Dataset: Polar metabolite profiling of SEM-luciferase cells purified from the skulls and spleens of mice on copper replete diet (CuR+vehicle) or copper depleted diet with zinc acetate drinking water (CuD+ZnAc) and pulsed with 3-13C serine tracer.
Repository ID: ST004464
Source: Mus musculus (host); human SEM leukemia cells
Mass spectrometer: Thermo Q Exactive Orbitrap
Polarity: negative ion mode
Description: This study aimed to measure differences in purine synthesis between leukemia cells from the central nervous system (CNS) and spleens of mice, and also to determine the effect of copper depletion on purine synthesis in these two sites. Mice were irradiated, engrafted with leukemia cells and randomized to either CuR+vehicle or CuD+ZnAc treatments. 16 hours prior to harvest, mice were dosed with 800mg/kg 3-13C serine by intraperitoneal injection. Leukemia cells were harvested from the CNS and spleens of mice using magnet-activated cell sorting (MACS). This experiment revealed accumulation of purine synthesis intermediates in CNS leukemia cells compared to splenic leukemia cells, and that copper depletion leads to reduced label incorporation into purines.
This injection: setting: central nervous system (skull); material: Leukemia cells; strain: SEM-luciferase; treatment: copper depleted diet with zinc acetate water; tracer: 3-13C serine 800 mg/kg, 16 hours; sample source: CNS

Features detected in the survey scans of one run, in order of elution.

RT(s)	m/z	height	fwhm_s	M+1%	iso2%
779	334.999	1.0e5	42	-	-
779	341.197	9.1e4	11	-	-
780	219.015	2.8e5	21	-	-
780	82.961	1.1e5	46	-	-
780	265.021	1.1e5	21	-	-
780	130.015	1.0e5	41	-	-
780	167.035	1.0e5	111	-	-
780	249.026	9.8e4	25	-	-
780	201.114	9.2e4	9	-	-
781	175.033	2.0e5	27	-	-
781	210.987	1.3e5	19	-	-
781	154.981	1.0e5	9	-	-
783	124.988	3.9e5	16	-	-
783	125.900	2.1e5	19	-	-
783	189.077	1.4e5	67	-	-
783	227.093	1.0e5	25	-	-
784	101.025	2.3e6	117	-	-
784	142.999	1.4e6	34	-	-
784	215.998	3.4e5	18	-	-
784	175.019	1.7e5	16	-	-
784	140.983	1.2e5	33	-	-
784	235.122	9.1e4	22	-	-
785	197.978	3.6e5	77	-	-
785	175.017	2.4e5	42	-	-
785	301.021	1.9e5	49	-	-
785	299.881	1.6e5	77	-	-
785	203.020	1.3e5	60	-	-
785	265.057	1.2e5	14	-	-
785	199.025	1.2e5	28	-	-
786	226.030	2.9e5	13	-	-
786	591.086	1.2e5	22	-	-
786	238.021	1.0e5	76	-	-
787	453.068	3.7e5	13	-	-
787	219.969	9.0e4	20	-	-
788	297.884	5.8e5	81	-	-
788	155.035	1.1e5	165	-	-
788	202.073	1.1e5	27	-	-
788	151.052	1.0e5	24	-	-
790	153.991	1.6e5	13	-	-
791	210.973	3.6e5	125	-	-
791	205.036	1.2e5	68	-	-
791	162.020	1.1e5	63	-	-
792	158.010	1.0e5	18	-	-
792	209.976	1.0e5	34	-	-
792	177.020	9.4e4	32	-	-
793	154.004	1.4e5	16	-	-
793	183.030	1.1e5	11	-	-
793	222.041	1.0e5	19	-	-
793	186.041	9.2e4	42	-	-
793	197.912	8.7e4	15	-	-
794	145.015	2.5e6	209	-	-
794	115.004	1.7e6	118	-	-
794	292.979	1.7e5	14	-	-
794	370.956	1.7e5	15	-	-
794	365.037	1.7e5	42	-	-
794	160.026	1.0e5	24	-	-
794	91.030	9.7e4	29	-	-
795	153.990	1.3e5	6	-	-
795	243.052	1.0e5	14	-	-
795	368.056	9.1e4	21	-	-
795	164.989	9.1e4	13	-	-
797	231.948	2.3e5	19	-	-
797	170.119	9.8e4	144	-	-
798	295.886	7.4e5	87	-	-
798	175.033	2.1e5	20	-	-
798	163.077	1.2e5	75	-	-
798	130.999	1.1e5	28	-	-
799	72.993	3.6e5	124	-	-
799	215.020	1.3e5	77	-	-
799	595.994	9.8e4	19	-	-
799	233.945	9.5e4	15	-	-
800	175.017	1.9e5	62	-	-
800	228.994	1.9e5	32	-	-
800	170.046	9.3e4	13	-	-
800	193.062	8.7e4	8	-	-
801	226.997	4.9e5	142	-	-
801	319.032	3.4e5	33	-	-
801	125.900	2.1e5	32	-	-
801	153.991	1.5e5	28	-	-
801	222.041	1.0e5	55	-	-
803	272.985	1.1e5	26	-	-
803	367.008	8.6e4	13	-	-
804	157.051	9.3e4	31	-	-
805	207.024	1.2e5	19	-	-
805	94.983	1.2e5	22	-	-
806	123.999	2.8e6	80	-	-
806	146.018	1.4e5	116	-	-
806	154.051	1.2e5	69	-	-
806	293.140	1.1e5	47	-	-
806	196.026	9.1e4	9	-	-
807	175.033	2.3e5	16	-	-
807	546.977	2.2e5	22	-	-
807	203.057	1.9e5	136	-	-
807	345.059	1.5e5	15	-	-
807	154.003	1.5e5	22	-	-
807	394.993	9.9e4	21	-	-
807	233.031	9.6e4	43	-	-
808	125.901	2.1e5	21	-	-
810	419.048	3.6e5	21	-	-
810	373.042	2.8e5	20	-	-
